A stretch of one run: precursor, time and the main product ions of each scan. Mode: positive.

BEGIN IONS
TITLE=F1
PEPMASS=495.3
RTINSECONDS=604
159.0 1
227.0 4
362.9 1
430.9 1
492.5 1
493.2 1
493.3 1
493.6 1
495.3 100
495.6 7
END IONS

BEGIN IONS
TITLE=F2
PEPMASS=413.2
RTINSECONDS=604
110.1 5
127.1 5
145.1 6
187.1 5
301.1 9
339.2 6
410.5 12
411.4 6
411.5 15
413.3 100
END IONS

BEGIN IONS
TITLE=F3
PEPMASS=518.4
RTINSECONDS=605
184.9 31
249.1 22
305.1 93
361.2 87
362.2 49
417.3 39
451.4 49
473.3 100
474.3 63
518.4 50
END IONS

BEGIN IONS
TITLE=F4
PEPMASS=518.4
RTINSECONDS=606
249.1 63
305.1 48
305.1 59
361.2 100
362.2 60
451.4 99
452.4 61
473.3 100
474.3 53
518.4 66
END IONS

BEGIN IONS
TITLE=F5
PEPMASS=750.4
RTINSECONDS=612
227.0 3
693.3 5
709.4 100
709.5 2
710.4 52
711.4 63
712.4 21
713.4 6
747.8 2
750.4 5
END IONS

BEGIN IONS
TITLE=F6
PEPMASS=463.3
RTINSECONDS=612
61.7 22
159.0 24
166.1 21
223.1 18
242.3 18
243.1 23
393.2 28
460.8 22
463.3 47
463.3 100
END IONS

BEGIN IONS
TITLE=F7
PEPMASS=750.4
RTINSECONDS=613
226.9 3
693.3 3
709.4 100
710.4 43
711.4 47
712.4 17
713.4 5
750.4 4
END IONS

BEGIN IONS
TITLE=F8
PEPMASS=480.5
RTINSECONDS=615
227.1 4
228.3 3
270.3 4
371.2 4
412.3 3
447.4 5
478.5 4
480.3 4
480.4 5
480.5 100
END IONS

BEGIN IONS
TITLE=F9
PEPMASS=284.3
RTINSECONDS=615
88.2 6
218.9 6
223.2 6
242.1 6
243.9 5
259.7 6
282.2 7
284.1 5
284.3 100
284.4 8
END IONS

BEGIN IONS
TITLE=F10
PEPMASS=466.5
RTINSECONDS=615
159.3 7
176.0 8
218.1 7
231.1 7
266.0 9
463.3 7
463.8 8
464.3 14
466.3 8
466.5 100
END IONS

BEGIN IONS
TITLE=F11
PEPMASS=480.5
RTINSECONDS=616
95.1 3
222.1 3
226.3 3
242.3 6
243.3 4
276.2 3
441.3 6
477.3 3
480.2 3
480.5 100
END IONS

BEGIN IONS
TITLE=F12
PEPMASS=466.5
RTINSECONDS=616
242.3 8
258.9 7
266.0 7
392.3 7
421.3 7
427.3 7
463.3 14
463.8 12
463.8 7
466.5 100
END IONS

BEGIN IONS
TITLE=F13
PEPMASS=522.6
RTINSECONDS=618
270.3 1
320.9 1
388.8 2
429.4 1
456.9 1
485.3 1
504.3 1
519.6 1
520.6 2
522.6 100
END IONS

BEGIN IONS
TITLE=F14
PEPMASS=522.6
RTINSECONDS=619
270.3 2
320.9 2
357.0 1
490.3 1
506.5 1
519.3 1
519.8 1
520.6 3
522.5 1
522.6 100
END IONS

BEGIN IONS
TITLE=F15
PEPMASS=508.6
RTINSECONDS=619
256.3 11
262.9 10
306.9 14
371.2 20
415.6 11
437.3 9
460.2 8
508.3 16
508.6 100
508.8 8
END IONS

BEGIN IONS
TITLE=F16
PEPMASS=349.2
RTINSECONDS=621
185.0 6
240.9 5
281.9 5
284.8 5
302.3 5
323.4 5
347.2 9
347.3 5
349.2 100
349.3 7
END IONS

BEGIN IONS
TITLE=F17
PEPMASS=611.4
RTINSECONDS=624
226.9 13
229.0 11
306.9 10
358.8 10
430.9 10
510.6 11
543.2 11
609.4 13
611.4 100
611.5 10
END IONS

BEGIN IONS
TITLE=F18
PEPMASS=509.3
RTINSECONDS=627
226.9 13
256.3 13
277.8 11
284.3 16
453.8 18
507.3 24
507.4 13
509.3 100
509.5 60
509.6 39
END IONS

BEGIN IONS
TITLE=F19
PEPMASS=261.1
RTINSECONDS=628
131.0 4
162.9 5
190.9 5
196.1 6
199.2 5
235.9 5
259.0 4
259.3 8
261.0 5
261.1 100
END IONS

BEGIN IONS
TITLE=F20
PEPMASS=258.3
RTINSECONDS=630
84.9 16
89.8 24
157.1 16
173.1 17
177.9 14
256.2 16
256.3 16
258.1 16
258.1 16
258.3 100
END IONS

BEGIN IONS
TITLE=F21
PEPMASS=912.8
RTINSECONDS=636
123.1 8
226.9 23
242.2 8
249.1 7
439.2 8
441.3 10
494.6 100
495.6 43
496.6 19
909.6 10
END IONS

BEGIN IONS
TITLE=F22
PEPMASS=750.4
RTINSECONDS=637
693.3 3
709.4 100
710.4 52
711.4 53
712.4 20
713.4 4
750.4 3
END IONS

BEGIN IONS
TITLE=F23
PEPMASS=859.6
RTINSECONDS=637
54.6 6
121.0 4
159.0 5
438.5 7
441.3 100
442.3 46
443.3 7
522.6 6
793.6 5
859.5 19
END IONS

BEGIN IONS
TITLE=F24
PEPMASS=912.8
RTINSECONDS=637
159.0 12
227.0 13
228.0 10
260.1 6
430.9 6
441.3 7
478.2 6
492.5 6
494.6 100
495.6 49
END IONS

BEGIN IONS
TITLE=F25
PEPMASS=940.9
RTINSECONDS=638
159.0 16
227.0 40
420.8 11
433.4 9
518.6 11
522.6 100
523.6 50
524.6 14
592.8 11
770.8 14
END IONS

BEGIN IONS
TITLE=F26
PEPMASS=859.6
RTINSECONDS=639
186.9 3
189.0 4
227.0 9
315.1 5
354.4 4
438.5 4
441.3 100
442.3 28
443.3 4
859.5 9
END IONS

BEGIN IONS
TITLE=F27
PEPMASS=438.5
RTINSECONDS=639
145.0 5
178.8 5
301.2 5
372.2 5
401.3 5
435.8 5
436.2 7
436.4 5
438.2 14
438.5 100
END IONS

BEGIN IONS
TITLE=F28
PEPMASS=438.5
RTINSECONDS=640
242.3 13
315.2 8
321.9 4
322.3 4
322.9 4
338.3 4
371.2 4
372.2 4
438.2 12
438.5 100
END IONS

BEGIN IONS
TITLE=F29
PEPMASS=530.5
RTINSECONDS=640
159.0 12
227.0 44
352.4 12
362.9 9
398.4 13
402.8 8
528.5 8
530.3 8
530.5 100
530.8 9
END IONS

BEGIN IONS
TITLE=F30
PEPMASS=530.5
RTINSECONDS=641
159.0 5
227.0 19
398.4 4
527.3 4
527.4 3
528.4 3
528.5 3
530.3 3
530.4 4
530.5 100
END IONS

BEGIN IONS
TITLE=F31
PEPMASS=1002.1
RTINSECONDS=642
133.0 10
200.9 10
227.0 43
270.3 10
294.9 10
494.6 100
495.6 46
496.6 12
732.9 12
756.1 11
END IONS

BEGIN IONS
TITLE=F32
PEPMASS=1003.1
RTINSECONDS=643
227.0 18
238.9 8
294.9 12
315.0 7
320.9 9
430.9 8
494.6 100
495.6 42
496.6 16
838.8 10
END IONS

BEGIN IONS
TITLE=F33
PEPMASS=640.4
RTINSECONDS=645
133.1 13
227.0 18
271.2 14
283.3 19
340.4 13
599.4 14
602.7 14
637.4 14
640.4 100
640.5 17
END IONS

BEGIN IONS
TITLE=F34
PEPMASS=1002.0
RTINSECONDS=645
135.0 7
159.0 13
227.0 18
386.9 7
494.6 100
495.6 49
496.6 10
524.8 9
592.8 8
865.8 10
END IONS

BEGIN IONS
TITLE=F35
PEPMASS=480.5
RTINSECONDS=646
106.4 5
315.1 5
319.2 6
337.2 7
387.2 6
413.3 5
441.3 28
442.3 22
477.2 7
480.5 100
END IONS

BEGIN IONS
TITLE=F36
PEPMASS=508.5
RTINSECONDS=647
256.3 8
257.3 3
284.3 8
441.3 5
442.3 3
443.3 3
508.3 3
508.3 7
508.5 100
508.7 3
END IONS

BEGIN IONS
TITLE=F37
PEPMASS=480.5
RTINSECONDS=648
108.0 4
227.0 4
284.1 3
355.2 4
441.3 23
442.3 5
477.3 4
478.2 3
478.8 3
480.6 100
END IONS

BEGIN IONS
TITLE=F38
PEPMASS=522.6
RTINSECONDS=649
184.9 3
214.2 1
268.3 2
270.3 5
285.3 1
320.9 3
478.4 1
507.5 1
520.6 2
522.6 100
END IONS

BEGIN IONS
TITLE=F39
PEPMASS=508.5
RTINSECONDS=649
186.2 3
256.3 12
256.3 2
284.3 7
306.9 2
441.3 6
508.3 4
508.4 2
508.5 100
508.7 3
END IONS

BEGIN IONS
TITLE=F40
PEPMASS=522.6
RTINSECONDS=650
65.5 2
173.1 2
252.9 3
270.3 2
271.3 4
455.3 2
455.3 3
520.6 2
522.2 2
522.6 100
END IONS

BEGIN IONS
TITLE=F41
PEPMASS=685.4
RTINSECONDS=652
227.0 17
237.1 10
317.1 11
325.1 10
362.9 10
430.9 15
659.8 10
683.4 100
685.4 19
685.4 79
END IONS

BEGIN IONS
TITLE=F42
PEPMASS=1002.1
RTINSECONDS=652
227.0 34
362.9 11
386.9 8
416.9 8
443.0 7
494.6 100
495.6 42
496.6 13
834.8 7
864.7 9
END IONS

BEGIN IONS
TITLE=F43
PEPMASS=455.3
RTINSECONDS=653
252.9 2
315.2 2
320.9 3
346.2 1
452.2 2
453.2 2
453.3 2
455.2 2
455.3 100
455.5 6
END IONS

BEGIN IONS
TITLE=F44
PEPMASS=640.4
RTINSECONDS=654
201.0 19
283.3 27
381.0 19
430.9 32
567.3 19
569.3 25
633.5 18
637.5 18
638.0 18
640.4 100
END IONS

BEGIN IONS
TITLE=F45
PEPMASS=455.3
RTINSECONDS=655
216.9 2
252.9 2
320.9 5
385.2 2
388.9 2
413.3 2
453.2 2
453.3 4
455.3 100
455.5 6
END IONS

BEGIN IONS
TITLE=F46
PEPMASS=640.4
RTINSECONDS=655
140.2 20
159.0 24
207.1 22
227.0 47
442.3 17
454.8 16
456.3 17
606.4 20
637.4 17
640.4 100
END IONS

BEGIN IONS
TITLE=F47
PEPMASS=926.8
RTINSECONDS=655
135.0 6
176.0 7
227.0 22
430.9 7
436.7 6
494.6 100
495.6 27
496.6 13
508.6 8
926.6 6
END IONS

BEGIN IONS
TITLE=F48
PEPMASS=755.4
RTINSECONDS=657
227.0 4
694.4 3
695.3 9
696.4 6
709.4 4
710.4 33
711.4 100
712.4 52
713.4 16
714.4 5
END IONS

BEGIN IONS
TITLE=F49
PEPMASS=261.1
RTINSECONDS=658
88.2 1
110.9 2
137.1 2
174.1 2
187.1 2
189.1 2
259.1 2
259.1 10
259.3 3
261.1 100
END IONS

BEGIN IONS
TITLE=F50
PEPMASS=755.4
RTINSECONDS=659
655.3 4
694.4 3
695.3 10
696.3 6
710.4 42
711.4 100
712.4 60
713.4 17
714.4 4
755.5 3
END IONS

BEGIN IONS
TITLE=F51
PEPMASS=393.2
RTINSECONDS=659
91.0 6
122.0 9
127.0 6
159.0 6
186.9 7
227.0 14
360.3 8
391.2 11
393.2 100
393.3 7
END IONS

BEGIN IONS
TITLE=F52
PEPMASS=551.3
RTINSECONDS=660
326.3 10
441.3 10
481.3 15
482.3 10
508.5 100
509.6 27
551.2 12
551.4 50
551.6 11
551.6 15
END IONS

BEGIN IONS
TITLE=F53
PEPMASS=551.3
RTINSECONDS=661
256.3 13
347.2 11
455.3 11
455.3 13
481.3 42
508.5 100
509.6 24
549.6 13
551.4 49
551.6 15
END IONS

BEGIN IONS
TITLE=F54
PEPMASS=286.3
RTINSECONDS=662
112.7 5
117.3 5
133.1 5
201.0 5
239.1 5
263.9 7
284.2 8
284.3 9
284.3 19
286.3 100
END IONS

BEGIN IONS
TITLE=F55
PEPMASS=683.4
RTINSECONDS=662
159.0 7
226.9 12
233.1 8
291.2 8
362.9 7
503.2 7
679.5 7
681.4 9
683.4 14
683.4 100
END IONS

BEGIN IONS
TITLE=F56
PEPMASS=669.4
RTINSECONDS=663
159.0 26
227.0 100
283.3 16
311.3 18
362.9 50
430.9 18
537.9 16
667.4 54
667.5 17
669.5 67
END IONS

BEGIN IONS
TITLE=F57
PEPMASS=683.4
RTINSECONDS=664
121.1 9
177.1 9
227.0 10
430.9 10
447.9 8
477.9 9
519.3 8
613.3 11
681.4 9
683.4 100
END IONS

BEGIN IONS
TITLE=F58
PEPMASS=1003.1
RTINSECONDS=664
227.0 18
266.0 8
320.9 6
362.9 7
494.6 100
495.6 49
496.6 17
498.2 5
498.9 7
838.8 6
END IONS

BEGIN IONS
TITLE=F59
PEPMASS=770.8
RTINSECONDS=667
159.0 35
227.0 100
362.9 25
417.0 17
430.9 31
469.9 18
473.1 14
498.9 27
566.9 29
634.9 17
END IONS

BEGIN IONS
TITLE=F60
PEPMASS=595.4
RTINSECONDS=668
227.0 37
362.9 10
430.9 6
480.8 6
494.6 7
497.3 8
525.3 23
526.3 10
593.4 6
595.4 100
END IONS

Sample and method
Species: Cyanobacteria
MS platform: maXis
Preparation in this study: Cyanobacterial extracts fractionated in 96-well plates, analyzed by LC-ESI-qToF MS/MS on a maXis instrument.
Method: LC-ESI-qToF MS/MS, maXis
Dataset: Cyanobacteria
Accession: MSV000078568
